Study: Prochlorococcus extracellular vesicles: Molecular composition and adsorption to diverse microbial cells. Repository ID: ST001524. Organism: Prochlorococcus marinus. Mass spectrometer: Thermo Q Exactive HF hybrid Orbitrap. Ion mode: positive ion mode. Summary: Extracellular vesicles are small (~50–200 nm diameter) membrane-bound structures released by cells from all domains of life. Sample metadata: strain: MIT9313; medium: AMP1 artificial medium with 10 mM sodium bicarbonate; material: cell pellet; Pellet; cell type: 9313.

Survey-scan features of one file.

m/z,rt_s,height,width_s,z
277.053,751,1.4e5,9,-
173.030,751,8.7e4,9,-
782.161,751,5.8e4,8,-
245.201,751,5.5e4,91,-
324.059,751,6.6e5,9,1
313.187,751,4.6e5,9,1
351.603,751,1.2e5,10,2
375.188,751,1.0e5,7,-
742.178,751,9.3e4,9,1
724.180,751,9.1e4,9,-
156.113,751,6.7e4,42,-
125.090,751,6.2e4,98,-
167.154,751,6.0e4,124,-
94.546,752,2.1e5,50,-
287.171,752,1.9e5,11,-
329.182,752,1.3e5,11,-
96.081,752,5.9e4,51,-
154.061,752,5.7e4,75,-
112.051,753,5.6e5,36,-
186.124,753,3.5e5,18,-
257.161,753,8.1e4,17,-
251.051,754,6.8e4,10,-
110.009,754,6.0e4,116,-
269.161,755,1.7e5,15,-
184.108,755,1.2e5,37,-
336.070,756,2.0e5,10,-
498.123,756,1.1e5,11,-
311.171,756,8.9e4,18,-
139.062,756,6.1e4,32,-
276.119,757,1.8e5,9,-
125.045,757,1.2e5,117,-
228.207,757,6.8e4,67,-
296.029,757,6.0e4,10,-
180.113,760,7.4e4,40,-
191.066,760,6.0e4,8,-
166.097,761,2.3e5,107,-
608.089,761,2.2e5,11,-
478.143,761,1.9e5,11,1
283.176,762,1.1e5,23,-
204.087,762,8.9e4,14,-
239.150,762,7.0e4,22,-
167.062,762,6.8e4,46,-
239.575,762,6.5e4,7,-
138.055,762,6.5e4,26,-
625.115,762,6.4e4,11,-
202.040,763,9.2e4,89,-
630.058,763,6.1e4,10,-
130.061,764,9.6e4,111,-
224.054,764,6.9e4,48,-
231.098,765,3.5e5,15,-
312.041,765,3.3e5,95,-
325.043,765,2.4e5,10,-
388.039,765,1.6e5,11,1
180.087,765,1.4e5,10,-
158.015,766,7.9e4,98,-
449.147,767,8.1e4,87,-
150.066,767,6.5e4,102,-
275.091,771,9.7e4,96,-
462.141,771,8.1e4,13,-
298.097,772,1.9e5,16,-
143.067,772,1.1e5,97,-
163.033,773,4.0e5,110,-
400.148,773,1.6e5,15,-
157.109,773,1.4e5,96,-
235.093,773,6.2e4,9,-
221.128,773,6.2e4,96,-
201.039,774,6.0e5,100,-
143.048,774,3.3e5,230,-
115.060,774,7.5e4,52,-
250.094,774,7.0e4,13,-
439.128,774,6.4e4,9,-
222.058,775,1.5e5,97,-
434.187,777,2.7e5,10,1
439.144,778,2.3e5,5,-
650.068,778,1.6e5,11,1
520.075,778,8.0e4,9,-
234.077,779,3.8e5,8,-
544.091,779,5.7e4,7,-
222.099,780,4.4e5,10,1
165.064,780,2.5e5,116,-
204.088,780,9.0e4,11,-
84.012,780,7.4e4,114,-
260.172,781,8.8e4,8,-
244.081,781,8.6e4,8,-
652.066,781,7.0e4,8,-
260.055,781,6.8e4,8,-
585.104,781,6.3e4,8,-
220.170,781,5.7e4,8,-
262.103,782,2.0e5,10,-
166.082,782,1.5e5,111,-
167.062,782,7.4e4,70,-
165.030,782,6.2e4,108,-
220.083,783,6.3e4,9,-
157.028,784,6.5e4,117,-
502.082,784,5.6e4,7,-
318.060,786,3.7e5,10,1
87.092,787,5.3e5,5,-
202.180,787,2.3e5,7,-
176.139,787,1.0e5,10,-
113.108,787,7.9e4,22,-
141.006,787,6.8e4,49,-
144.113,787,6.2e4,104,-
164.034,787,6.0e4,15,-
114.103,788,2.0e5,137,-
318.112,788,1.8e5,44,-
130.098,788,1.4e5,125,-
336.047,788,1.3e5,20,-
112.062,788,8.1e4,21,-
144.081,788,5.6e4,67,-
152.036,790,2.2e5,128,-
455.962,791,9.3e4,81,-
347.145,791,6.5e4,9,-
120.056,792,8.1e4,118,-
209.026,792,6.7e4,102,-
186.944,792,5.9e4,91,-
105.066,793,1.2e5,102,-
528.354,793,1.0e5,85,-
374.102,793,1.0e5,9,-
359.139,793,6.3e4,47,-
367.094,794,1.5e5,80,-
143.011,795,6.5e4,118,-
140.004,796,1.4e5,98,-
186.160,796,9.1e4,30,-
238.951,796,7.4e4,75,-
210.097,796,6.0e4,9,-
198.010,797,1.3e5,116,-
155.982,797,9.7e4,96,-
321.957,797,6.4e4,46,-
254.999,797,5.7e4,64,-
182.067,798,5.2e5,14,-
324.059,798,1.5e5,11,-
412.969,798,5.7e4,41,-
130.065,798,5.6e4,160,-
153.113,800,5.8e4,96,-
167.013,803,1.5e5,127,-
153.033,804,2.8e5,130,-
124.038,804,1.0e5,211,-
142.054,804,9.4e4,114,-
91.051,804,5.6e4,52,-
628.909,804,5.6e4,64,-
314.002,804,1.9e5,97,-
193.057,804,1.9e5,235,-
189.062,804,1.3e5,235,-
352.980,804,1.2e5,81,-
456.959,804,8.7e4,88,-
295.978,804,7.6e4,79,-
191.066,804,7.0e4,15,-
221.987,804,6.9e4,79,-
185.026,804,6.7e4,96,-
626.910,804,6.7e4,71,-
220.990,804,6.4e4,79,-
239.985,805,2.8e5,81,-
238.988,805,2.7e5,83,-
219.989,805,2.4e5,80,-
394.007,805,1.3e5,80,-
410.971,805,9.0e4,79,-
523.896,805,7.2e4,77,-
525.894,805,5.7e4,26,-
140.021,806,1.3e5,125,-
167.068,807,4.1e5,236,-
199.006,807,1.4e5,97,-
454.961,807,1.3e5,79,-
498.951,807,1.3e5,79,-
183.073,807,1.1e5,113,-
500.948,807,8.5e4,84,-
303.959,807,7.7e4,78,-
712.878,807,6.8e4,40,-
124.004,807,6.3e4,106,-
223.053,808,6.4e4,68,-
82.014,809,4.4e5,236,-
150.051,809,1.2e5,121,-
123.007,809,6.5e4,95,-
193.063,810,1.7e5,148,-
236.953,811,1.7e5,77,-
124.044,812,6.0e5,233,-
122.007,814,3.6e5,111,-
120.973,814,9.4e4,90,-
142.119,815,7.5e4,31,-
195.974,815,7.4e4,80,-
199.180,815,7.2e4,65,-
280.002,815,5.6e4,47,-
253.965,816,1.3e5,81,-
226.021,817,2.0e5,98,-
270.011,817,1.2e5,94,-
237.001,817,8.4e4,81,-
161.999,817,6.8e4,95,-
395.008,817,6.3e4,91,-
221.023,818,5.5e5,91,-
227.018,818,2.3e5,101,-
396.970,818,1.1e5,80,-
267.976,818,9.4e4,80,-
240.986,818,9.0e4,77,-
499.952,818,8.2e4,84,-
480.940,818,5.9e4,50,-
582.920,818,5.5e4,43,-
242.020,819,1.4e5,90,-
223.987,819,1.3e5,85,-
279.001,819,1.1e5,53,-
243.016,819,6.8e4,91,-
313.000,820,6.7e5,110,-
